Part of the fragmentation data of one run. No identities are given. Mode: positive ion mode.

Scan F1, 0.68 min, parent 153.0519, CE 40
[52.0556,98] | [57.7697,90] | [67.8518,100] | [77.1741,96]

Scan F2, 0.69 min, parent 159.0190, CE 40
[90.9766,100] | [104.3739,2]

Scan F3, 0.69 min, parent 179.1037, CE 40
[80.9478,100] | [120.0034,33] | [133.0373,97]

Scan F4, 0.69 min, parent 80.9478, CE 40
[59.0763,2] | [80.9478,100]

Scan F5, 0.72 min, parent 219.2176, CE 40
[53.3599,66] | [69.1722,66] | [81.7799,59] | [83.7069,63] | [84.0811,84] | [87.2216,62] | [89.4892,65] | [136.2838,63] | [159.0507,100]

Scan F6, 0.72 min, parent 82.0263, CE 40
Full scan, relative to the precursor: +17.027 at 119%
[53.0389,100] | [55.0546,58] | [66.0838,10]

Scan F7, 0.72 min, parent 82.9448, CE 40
[55.0181,16] | [55.0546,68] | [56.0498,49] | [80.9986,9] | [82.9451,100]

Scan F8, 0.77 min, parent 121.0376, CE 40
[61.0398,100]

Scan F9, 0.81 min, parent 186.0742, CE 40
[55.9346,40] | [76.9808,42] | [84.9596,100] | [104.1068,53] | [118.9671,48] | [119.9755,50] | [127.9664,45]

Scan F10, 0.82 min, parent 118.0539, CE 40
[58.0655,82] | [59.0733,100]

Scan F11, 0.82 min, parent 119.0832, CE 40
[58.0655,83] | [59.0733,100] | [60.0766,5] | [95.8716,3]

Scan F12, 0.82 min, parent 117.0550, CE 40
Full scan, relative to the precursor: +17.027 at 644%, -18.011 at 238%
[58.0653,100] | [59.0732,77] | [70.0652,6]

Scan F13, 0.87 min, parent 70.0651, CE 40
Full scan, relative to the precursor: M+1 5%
[68.0496,2] | [70.0652,100]

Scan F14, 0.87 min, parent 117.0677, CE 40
[70.0652,100] | [71.0685,11]

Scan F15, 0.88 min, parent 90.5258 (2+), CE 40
[56.9651,100] | [58.5049,7] | [67.5100,44] | [76.5152,51] | [79.0179,8] | [85.5205,8] | [88.0231,11]

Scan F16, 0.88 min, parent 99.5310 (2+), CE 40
[56.9651,100] | [67.5100,41] | [72.0445,12] | [76.5151,81] | [77.0129,11] | [79.0179,21] | [85.5206,31] | [86.0179,10] | [88.0231,27] | [97.0076,10]

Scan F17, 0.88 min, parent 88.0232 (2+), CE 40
[56.9651,100] | [60.0448,9] | [67.5100,36] | [71.0492,13] | [76.5151,57] | [77.0127,10] | [79.0179,7] | [85.5204,23] | [86.0180,7] | [88.0230,9]

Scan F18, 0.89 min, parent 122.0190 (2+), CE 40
[56.9652,28] | [61.0399,27] | [79.0179,6] | [84.9598,100] | [88.0232,12] | [95.0490,4] | [97.0079,30] | [102.9701,26] | [105.0030,8] | [122.0191,79]

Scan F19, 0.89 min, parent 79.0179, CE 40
[56.9651,100] | [58.5049,5] | [61.0398,2] | [67.5100,38] | [76.5152,46] | [79.0179,2]

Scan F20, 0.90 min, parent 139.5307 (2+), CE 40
[56.9651,41] | [57.0338,12] | [74.0965,52] | [80.9450,20] | [84.9595,26] | [111.9682,11] | [116.9663,100] | [119.0175,12] | [128.0228,15] | [129.9790,13]

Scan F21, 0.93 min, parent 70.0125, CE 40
[56.7891,4] | [56.9651,100] | [67.5100,36] | [68.0497,5]

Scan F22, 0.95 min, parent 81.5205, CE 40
[53.0389,7] | [56.9651,100] | [60.9579,10]

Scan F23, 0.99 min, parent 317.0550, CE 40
[82.0788,49] | [83.0843,49] | [135.9298,44] | [159.0689,55] | [231.0542,100] | [289.0587,53] | [317.0568,71]

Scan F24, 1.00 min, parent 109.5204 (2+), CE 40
[56.9651,100] | [57.0338,11] | [76.5152,21] | [84.0150,10] | [85.0284,18] | [85.5206,10] | [89.0069,26] | [98.0124,44] | [107.0178,19] | [158.9960,12]

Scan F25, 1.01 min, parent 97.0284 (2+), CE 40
[56.9651,100] | [60.0447,14] | [67.5100,19] | [69.0336,23] | [76.5151,77] | [77.0127,13] | [78.9970,15] | [79.0177,13] | [85.5203,49] | [97.0285,67]

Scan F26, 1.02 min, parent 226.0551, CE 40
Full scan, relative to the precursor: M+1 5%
[56.9651,26] | [72.9372,100] | [90.9478,27] | [90.9766,43] | [113.9640,26] | [114.0662,56] | [131.9741,98]

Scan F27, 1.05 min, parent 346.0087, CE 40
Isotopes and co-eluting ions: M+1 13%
[70.0652,100] | [88.9664,44] | [91.9346,42] | [108.0884,43] | [112.0997,85]

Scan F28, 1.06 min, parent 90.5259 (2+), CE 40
[56.9651,100] | [58.5049,6] | [67.5100,42] | [76.5153,58] | [79.0179,8] | [85.5206,11] | [88.0232,12]

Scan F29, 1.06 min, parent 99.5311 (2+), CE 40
[56.9651,100] | [58.5049,9] | [67.5100,41] | [72.0445,11] | [76.5151,72] | [77.0127,5] | [79.0180,20] | [85.5206,31] | [88.0231,32] | [97.0078,10]

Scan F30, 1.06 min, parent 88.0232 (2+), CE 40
[56.9651,100] | [58.5049,5] | [60.0448,6] | [67.5100,33] | [70.0652,3] | [76.5152,56] | [77.0129,5] | [79.0178,6] | [85.5205,18] | [88.0233,7]

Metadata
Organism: Canis lupus familiaris
Mass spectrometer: Thermo Q Exactive Orbitrap
Material: serum
Sample: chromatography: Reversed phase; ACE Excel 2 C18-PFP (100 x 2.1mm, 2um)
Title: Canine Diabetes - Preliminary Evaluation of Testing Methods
